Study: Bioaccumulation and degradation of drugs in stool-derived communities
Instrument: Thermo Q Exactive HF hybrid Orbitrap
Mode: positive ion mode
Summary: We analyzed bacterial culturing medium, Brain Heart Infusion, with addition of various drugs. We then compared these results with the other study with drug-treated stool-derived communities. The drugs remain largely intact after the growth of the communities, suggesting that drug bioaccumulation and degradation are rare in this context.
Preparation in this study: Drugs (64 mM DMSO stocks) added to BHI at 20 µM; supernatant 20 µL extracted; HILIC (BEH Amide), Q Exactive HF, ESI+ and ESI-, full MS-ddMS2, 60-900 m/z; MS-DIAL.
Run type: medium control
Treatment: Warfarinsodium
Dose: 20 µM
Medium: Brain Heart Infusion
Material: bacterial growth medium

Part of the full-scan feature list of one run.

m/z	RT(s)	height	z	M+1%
303.2108	133	5.0e5	-	-
653.3395	133	4.3e5	1	54
291.1339	133	3.9e5	-	-
483.2874	133	3.9e5	-	-
266.1136	133	3.3e5	-	-
318.1660	133	3.2e5	-	-
338.1823	134	2.1e6	1	19
233.1034	134	2.1e6	1	8
419.2322	134	1.9e6	1	21
228.1231	134	6.7e5	-	-
272.1240	134	3.8e5	-	-
713.0673	134	3.0e6	-	-
343.1878	134	3.0e6	1	15
711.0700	134	2.6e6	1	15
715.0644	134	2.1e6	-	-
63.5394	134	1.7e6	-	-
717.0614	134	1.3e6	-	-
709.0731	134	1.2e6	-	-
329.1499	134	1.1e6	-	-
279.0986	134	1.1e6	-	-
474.2350	134	7.1e5	1	30
719.0587	134	5.6e5	-	-
334.1397	134	5.0e5	-	-
446.0540	134	4.7e5	-	-
501.0536	134	3.2e5	-	-
132.0656	135	2.5e6	-	-
146.0812	135	1.3e6	-	-
229.0834	135	7.5e5	-	-
338.0502	135	4.8e5	-	-
130.0500	135	4.6e5	-	-
340.0475	135	4.5e5	-	-
63.7899	135	4.4e5	-	-
136.0758	135	3.6e5	-	-
202.0822	135	2.9e6	-	-
160.1081	135	2.4e6	-	-
247.1079	135	2.2e6	-	-
336.1919	135	1.0e6	-	-
185.0557	135	1.0e6	-	-
380.2178	135	3.4e5	-	-
84.9116	135	1.3e6	-	-
490.2760	135	1.2e6	-	-
157.1085	135	1.2e6	-	-
332.1276	135	8.1e5	-	-
371.1928	135	7.2e5	-	-
237.1347	135	6.5e5	-	-
219.0976	135	5.9e5	-	-
70.0659	135	5.0e5	-	-
180.1018	135	4.4e5	-	-
261.1265	135	4.2e5	-	-
445.3021	135	3.6e5	-	-
496.2759	135	3.3e5	-	-
242.1863	136	4.8e6	-	-
141.1022	136	4.1e6	-	-
216.0979	136	3.1e6	-	-
273.1919	136	2.9e6	-	-
196.0968	136	2.4e6	-	-
408.2243	136	2.4e6	-	-
210.1005	136	1.8e6	-	-
287.1716	136	1.7e6	-	-
63.7904	136	1.5e6	-	-
199.0713	136	1.2e6	-	-
235.1438	136	1.1e6	-	-
217.1181	136	1.0e6	-	-
257.1497	136	7.0e5	-	-
201.1235	136	7.0e5	-	-
288.1557	136	6.4e5	-	-
417.2165	136	6.3e5	-	-
110.0716	136	5.4e5	-	-
229.0642	136	4.2e6	-	-
260.1428	136	4.0e6	-	-
227.1391	136	3.9e6	1	11
182.9851	136	1.2e6	-	-
601.3340	136	8.7e5	-	-
189.1134	136	6.0e5	-	-
489.2708	136	5.9e5	-	-
213.1597	136	4.4e5	-	-
499.1990	137	4.5e6	1	23
84.0812	137	3.0e6	-	-
269.1259	137	2.0e6	-	-
591.2903	137	1.7e6	-	-
132.0809	137	1.6e6	-	-
215.1389	137	1.5e6	-	-
206.0947	137	1.4e6	-	-
477.2380	137	1.3e6	-	-
96.3098	137	1.3e6	-	-
114.8928	137	1.2e6	-	-
96.3117	137	8.5e5	-	-
568.2525	137	6.0e5	-	-
117.0578	137	5.7e5	-	-
86.9090	137	5.2e5	-	-
210.1285	137	3.8e6	-	-
112.8959	137	3.4e6	-	-
146.0601	137	3.4e6	-	-
144.0809	137	3.1e6	-	-
159.0918	137	2.1e6	-	-
145.1084	137	2.0e6	-	-
207.1128	137	1.2e6	-	-
170.0599	137	1.1e6	-	-
192.0953	137	8.1e5	-	-
272.1607	137	6.4e5	-	-
167.0832	137	4.6e6	-	-
91.0546	137	2.9e6	-	-
190.0862	137	1.5e6	-	-
315.1817	137	1.3e6	-	-
77.0394	137	1.3e6	-	-
93.0702	137	9.4e5	-	-
317.9283	137	8.5e5	-	-
554.3376	137	7.5e5	-	-
457.1966	138	3.0e6	-	-
484.0442	138	2.5e6	-	-
130.0652	138	1.9e6	-	-
315.9306	138	1.6e6	-	-
353.1372	138	1.6e6	-	-
648.0675	138	1.5e6	-	-
121.0780	138	1.2e6	-	-
545.1179	138	1.2e6	-	-
112.0508	138	1.1e6	-	-
146.1652	138	9.2e5	-	-
240.1453	138	8.4e5	-	-
165.4882	138	8.3e5	-	-
166.6876	138	8.2e5	-	-
537.1549	138	6.6e5	-	-
282.0487	138	3.4e6	-	-
528.9946	138	2.9e6	-	-
124.9227	138	1.9e6	-	-
244.0929	138	1.6e6	-	-
471.2005	138	1.4e6	-	-
117.1024	138	1.0e6	-	-
602.3658	138	7.2e5	-	-
364.9701	138	6.0e5	-	-
131.1180	139	4.0e6	-	-
409.9208	139	3.9e6	-	-
252.0456	139	2.7e6	-	-
206.8859	139	2.4e6	-	-
411.0486	139	2.3e6	-	-
201.0887	139	1.6e6	-	-
404.1346	139	1.6e6	-	-
331.1165	139	1.4e6	-	-
437.2161	139	1.3e6	-	-
375.9365	139	4.2e6	-	-
290.8473	139	4.0e6	-	-
433.2446	139	2.1e6	-	-
399.2601	139	1.9e6	1	32
293.9730	139	1.7e6	-	-
301.0949	139	1.7e6	-	-
114.0915	139	1.6e6	-	-
459.8977	139	1.5e6	-	-
302.1498	139	1.1e6	-	-
587.3175	139	6.7e5	-	-
365.1931	139	6.5e5	-	-
132.5284	139	2.1e6	-	-
131.6772	139	2.0e6	-	-
427.2186	139	1.8e6	-	-
461.0254	139	1.8e6	-	-
465.1744	139	1.5e6	-	-
249.1269	139	1.3e6	-	-
544.9862	139	1.2e6	-	-
75.0323	139	1.1e6	-	-
292.8453	139	9.7e5	-	-
403.1490	139	8.2e5	-	-
442.2661	139	4.3e5	-	-
592.2934	139	3.9e5	-	-
265.1117	140	3.6e6	-	-
173.1286	140	2.6e6	-	-
553.3348	140	2.1e6	-	-
345.1841	140	1.5e6	-	-
293.1128	140	1.0e6	-	-
242.1610	140	1.9e6	-	-
195.1605	140	1.7e6	-	-
469.1882	140	1.0e6	-	-
728.4070	140	7.7e5	-	-
149.0231	140	5.3e5	-	-
441.2342	140	5.1e5	-	-
209.1284	140	3.3e6	-	-
524.3076	140	2.5e6	1	38
305.0663	140	1.5e6	-	-
227.1521	140	1.5e6	-	-
431.2321	140	1.5e6	-	-
264.1109	140	1.1e6	-	-
391.2078	140	1.1e6	-	-
548.3070	140	9.9e5	-	-
150.0582	140	7.3e5	-	-
607.3816	140	6.3e5	-	-
70.0656	140	5.4e5	-	-
128.0710	140	3.7e5	-	-
295.1652	141	2.9e6	-	-
196.0969	141	1.9e6	-	-
332.2180	141	1.8e6	-	-
618.2591	141	1.5e6	-	-
300.0415	141	1.5e6	-	-
359.2290	141	1.1e6	-	-
656.2142	141	7.7e5	-	-
327.1429	141	6.4e5	-	-
203.2231	141	4.1e6	-	-
360.1917	141	1.9e6	-	-
550.7927	141	1.8e6	2	73
569.7702	141	1.4e6	-	-
631.3451	141	1.4e6	-	-
230.1519	141	1.3e6	-	-
227.1390	141	1.2e6	-	-
370.1740	141	1.1e6	-	-
292.1653	141	8.0e5	-	-
366.2024	141	7.8e5	-	-
171.1128	141	7.1e5	-	-
169.0971	141	5.5e5	-	-
144.1019	142	3.4e6	-	-
233.0436	142	1.9e6	-	-
368.1218	142	1.8e6	-	-
588.3500	142	1.7e6	-	-
711.3604	142	1.6e6	2	67
160.0969	142	1.5e6	-	-
384.1896	142	1.2e6	-	-
239.1135	142	1.1e6	-	-
765.4864	142	9.3e5	-	-
397.1848	142	8.7e5	-	-
200.1646	142	6.7e5	-	-
626.3074	142	6.6e5	-	-
404.1579	142	5.2e5	-	-
235.1192	142	4.6e5	-	-
360.1321	142	2.9e6	-	-
182.0812	142	2.5e6	-	-
90.0553	142	2.3e6	-	-
212.1394	142	2.2e6	-	-
270.1561	142	2.2e6	-	-
356.1581	142	1.7e6	-	-
479.2978	142	1.2e6	-	-
300.1918	142	7.9e5	-	-
776.9064	142	4.3e5	-	-
74.0605	142	3.6e5	-	-
322.1762	143	4.9e6	1	20
838.4452	143	3.2e6	1	63
358.1196	143	1.8e6	-	-
876.4004	143	9.2e5	-	-
242.1136	143	8.6e5	-	-
115.0754	143	6.4e5	-	-
329.1819	143	4.5e6	-	-
326.2075	143	4.5e6	-	-
553.2981	143	4.4e6	1	29
320.1636	143	4.2e6	-	-
275.1713	143	4.1e6	-	-
617.3292	143	2.8e6	-	-
318.2022	143	2.6e6	-	-
346.2341	143	2.4e6	-	-
461.2609	143	2.0e6	-	-
104.0708	143	1.9e6	-	-
547.2973	143	1.5e6	-	-
130.0865	143	1.5e6	-	-
313.1433	143	1.1e6	-	-
199.1079	143	1.1e6	-	-
249.1268	143	4.2e6	-	-
257.1472	143	3.5e6	-	-
821.4390	143	2.4e6	-	-
859.3950	143	1.5e6	-	-
118.4492	144	3.1e6	-	-
117.7252	144	2.4e6	-	-
462.3036	144	4.1e6	-	-
236.1625	144	2.0e6	-	-
371.1926	144	9.5e5	-	-
443.2861	144	3.3e6	-	-
140.0682	144	2.0e6	-	-
751.3660	144	9.3e5	-	-
104.9211	144	7.8e5	-	-
62.0606	145	4.1e6	-	-
70.0656	145	2.2e6	-	-
74.0969	145	1.7e6	-	-
417.2703	145	1.1e6	-	-
292.1654	145	3.7e6	-	-
326.1476	145	3.6e6	-	-
673.2953	145	2.7e6	-	-
614.3061	145	2.5e6	-	-
527.3187	145	9.9e5	-	-
64.0391	145	7.0e5	-	-
600.2462	146	3.8e6	-	-
805.3905	146	2.3e6	1	40
300.1918	146	2.3e6	-	-
243.1088	146	1.9e6	-	-
392.2291	146	1.3e6	-	-
366.2024	146	1.2e6	-	-
64.0381	146	1.1e6	-	-
284.1969	146	1.1e6	-	-
148.0427	146	9.5e5	-	-
208.1809	146	4.5e6	-	-
747.3381	146	2.6e6	1	39
224.1394	146	2.2e6	-	-
518.2645	146	1.9e6	-	-
510.3288	146	1.6e6	-	-
389.2397	146	1.3e6	-	-
814.4553	146	1.3e6	-	-
145.0972	146	1.3e6	-	-
610.3559	146	9.9e5	-	-
380.1929	146	7.8e5	-	-
423.2007	146	5.1e5	-	-
276.1343	146	2.8e6	-	-
242.1134	146	2.2e6	-	-
553.3345	146	2.0e6	-	-
554.3323	146	1.9e6	-	-
146.0812	146	1.9e6	-	-
417.2134	146	1.9e6	-	-
796.3641	146	1.8e6	1	37
61.0113	146	1.6e6	-	-
141.0819	146	1.5e6	-	-
320.1613	146	1.5e6	-	-
254.1612	146	1.4e6	-	-
100.0760	146	1.4e6	-	-
87.0267	146	1.3e6	-	-
401.2873	146	1.2e6	-	-
429.2705	146	1.2e6	-	-
450.2448	146	1.1e6	-	-
134.0315	146	1.0e6	-	-
357.1769	146	1.0e6	-	-
88.1125	146	9.7e5	-	-
157.1022	146	9.6e5	-	-
486.2924	146	8.5e5	-	-
231.1703	146	7.5e5	-	-
166.0532	146	6.9e5	-	-
205.0972	146	5.7e5	-	-
353.0289	146	5.7e5	-	-
199.1079	146	4.9e5	-	-
644.3404	146	3.6e5	-	-
195.1605	147	3.1e6	-	-
221.0920	147	1.6e6	-	-
306.1468	147	1.4e6	-	-
314.2075	147	9.6e5	-	-
736.4295	147	7.6e5	2	74
382.2446	147	7.1e5	-	-
447.2270	147	6.2e5	-	-
444.2817	147	5.6e5	-	-
300.2027	147	5.3e5	-	-
189.0870	147	3.3e5	-	-
126.1027	147	1.2e6	-	-
217.1182	147	7.2e5	-	-
241.1546	147	6.7e5	-	-
350.1729	147	4.5e5	-	-
377.1910	147	4.2e5	-	-
375.2125	147	3.3e5	-	-
257.1495	147	3.2e5	-	-
72.4882	148	2.3e6	-	-
330.2025	148	1.8e6	-	-
157.0972	148	1.6e6	-	-
274.1760	148	1.3e6	1	16
72.4895	148	1.2e6	-	-
155.0815	148	1.1e6	-	-
163.0978	148	1.0e6	-	-
201.1234	148	7.4e5	-	-
263.1713	148	7.0e5	-	-
163.1022	148	6.9e5	-	-
72.5997	148	6.7e5	-	-
326.7049	148	6.4e5	-	-
84.2664	148	4.6e5	-	-
254.1136	148	4.2e5	-	-
288.6790	148	4.2e5	-	-
72.6009	148	4.1e5	-	-
378.2023	148	3.6e6	1	20
472.2765	148	2.0e6	1	16
86.0604	148	1.8e6	-	-
270.1561	148	1.7e6	-	-
449.2392	148	1.3e6	-	-
357.2131	148	1.1e6	-	-
470.2973	148	1.1e6	-	-
84.0812	148	1.1e6	-	-
103.0869	148	1.0e6	-	-
698.4086	148	9.2e5	-	-
289.1393	148	8.9e5	-	-
415.2547	148	7.1e5	-	-
359.2290	148	6.1e5	-	-
198.1237	148	6.1e5	-	-
525.3033	148	5.9e5	-	-
182.9851	148	4.8e5	-	-
456.2815	148	4.7e5	-	-
723.4391	148	4.2e5	-	-
229.1183	148	3.9e5	-	-
226.0822	148	3.2e5	-	-
411.2601	149	3.6e6	1	23
286.1761	149	3.3e6	1	16
181.0971	149	2.5e6	1	12
130.0864	149	2.2e6	-	-
780.3899	149	2.1e6	1	38
546.2923	149	1.4e6	1	32
245.1498	149	1.4e6	-	-
187.1077	149	1.4e6	-	-
373.2446	149	1.4e6	-	-
367.1499	149	1.1e6	-	-
365.1919	149	9.8e5	-	-
218.1021	149	7.3e5	-	-
484.2404	149	4.7e5	-	-
74.9306	149	4.6e5	-	-
118.5973	149	4.2e5	-	-
385.2080	149	4.1e5	-	-
136.0618	149	3.6e5	-	-
147.0894	149	3.5e5	-	-
312.1918	149	3.5e5	-	-
125.0710	149	3.4e5	-	-
506.2978	149	3.3e5	-	-
659.3400	149	3.3e6	1	34
686.3986	149	2.9e6	1	33
245.1607	149	1.8e6	-	-
681.3220	149	1.2e6	-	-
245.1244	149	1.2e6	-	-
262.1186	149	1.1e6	-	-
141.0659	149	1.1e6	-	-
